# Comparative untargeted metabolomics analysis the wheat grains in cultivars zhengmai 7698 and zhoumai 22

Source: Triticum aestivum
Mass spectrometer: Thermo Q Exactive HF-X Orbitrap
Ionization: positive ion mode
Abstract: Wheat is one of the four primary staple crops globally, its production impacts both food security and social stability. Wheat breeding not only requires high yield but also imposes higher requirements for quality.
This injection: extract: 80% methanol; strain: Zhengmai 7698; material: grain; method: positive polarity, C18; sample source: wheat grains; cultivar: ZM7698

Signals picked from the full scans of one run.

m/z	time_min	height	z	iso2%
147.0441	1.57	8.4e6	-	-
306.0033	1.57	6.0e6	-	-
525.1512	1.57	4.6e6	-	-
452.6110	1.57	3.9e6	-	-
165.0547	1.58	2.2e7	1	-
200.0443	1.58	6.4e6	-	-
133.0318	1.58	5.0e6	-	-
411.0983	1.58	4.3e6	1	-
277.0015	1.59	9.7e6	-	-
191.0390	1.62	7.1e6	2	-
233.9823	1.63	3.4e6	-	-
258.0498	1.68	4.4e6	2	-
531.0643	1.68	4.0e6	-	-
157.0108	1.70	9.3e6	-	-
218.9815	1.70	3.8e6	-	-
305.0844	1.70	8.2e6	1	-
234.9538	1.70	5.9e6	-	-
233.9459	1.70	4.0e6	-	-
264.0766	1.71	4.5e6	2	-
280.0515	1.72	1.3e7	2	-
559.0938	1.72	9.9e6	1	17
281.0518	1.74	5.5e6	2	-
155.0703	1.79	1.3e7	-	-
353.0917	1.85	1.2e7	2	-
361.0778	1.86	9.6e6	2	-
684.2559	1.86	4.1e6	1	-
147.0895	1.89	3.4e6	-	-
130.0976	1.90	5.6e6	-	-
203.1392	1.90	4.5e6	-	-
128.0820	1.90	4.5e6	-	-
303.1552	1.92	3.7e6	-	-
116.9862	1.94	6.9e6	-	-
118.0885	1.94	4.9e6	-	-
123.0555	1.95	4.8e6	-	-
443.1234	1.95	4.0e6	2	-
140.0682	1.96	2.1e7	-	-
179.0487	1.99	9.7e6	1	-
291.0643	1.99	5.0e6	-	-
330.0731	2.00	8.9e6	1	-
233.0592	2.00	8.0e6	1	-
116.9862	2.01	7.2e6	-	-
143.1180	2.02	1.2e7	1	-
200.1284	2.04	4.3e6	-	-
251.0699	2.09	9.1e6	1	-
133.0319	2.11	6.3e6	1	-
150.0584	2.12	2.0e7	1	-
146.1176	2.17	6.6e6	1	-
276.9870	2.20	5.2e6	-	-
438.9806	2.20	4.6e6	1	30
437.9728	2.21	6.1e6	-	-
393.9831	2.21	4.7e6	1	-
188.0920	2.21	4.6e6	-	-
277.9722	2.21	4.4e6	-	-
256.1294	2.21	3.5e6	-	-
139.0026	2.22	1.2e7	1	-
292.9594	2.22	1.2e7	1	37
129.0184	2.22	1.1e7	-	-
111.0080	2.22	4.3e6	-	-
291.9514	2.23	1.1e7	-	-
210.0611	2.23	1.0e7	1	-
147.0289	2.23	4.2e6	-	-
126.0915	2.24	3.4e6	-	-
182.1154	2.27	9.0e6	1	-
207.1130	2.27	4.0e6	-	-
149.9611	2.33	1.8e7	-	-
130.0500	2.36	1.8e7	1	-
170.0813	2.37	1.6e7	1	-
152.0707	2.37	5.4e6	-	-
149.9611	2.40	2.1e7	-	-
116.9862	2.40	6.6e6	-	-
205.1338	2.41	2.1e7	-	-
332.1341	2.44	1.9e7	1	-
149.9611	2.45	2.1e7	1	-
113.0349	2.45	1.4e7	1	-
267.0590	2.45	6.5e6	1	-
149.9611	2.53	2.2e7	-	-
307.0833	2.56	1.6e7	2	-
173.1399	2.57	1.1e7	1	-
149.9611	2.60	2.5e7	-	-
136.0618	2.61	1.4e7	-	-
150.9689	2.65	2.7e7	-	-
189.9925	2.65	2.3e7	1	-
181.9874	2.65	2.1e7	1	-
167.9717	2.65	1.4e7	-	-
191.9722	2.65	1.2e7	-	-
192.0081	2.65	9.8e6	-	-
177.9563	2.65	9.6e6	-	-
130.9791	2.65	7.3e6	-	-
227.9385	2.65	6.5e6	-	-
175.9769	2.65	6.4e6	-	-
161.9814	2.65	5.9e6	-	-
135.9454	2.65	5.0e6	-	-
308.8999	2.65	4.9e6	-	-
241.9542	2.65	4.7e6	-	-
153.9924	2.65	4.4e6	-	-
217.9879	2.65	4.3e6	-	-
208.0031	2.65	4.0e6	-	-
139.9767	2.65	3.6e6	-	-
135.9818	2.65	3.4e6	-	-
152.9694	2.66	6.4e6	-	-
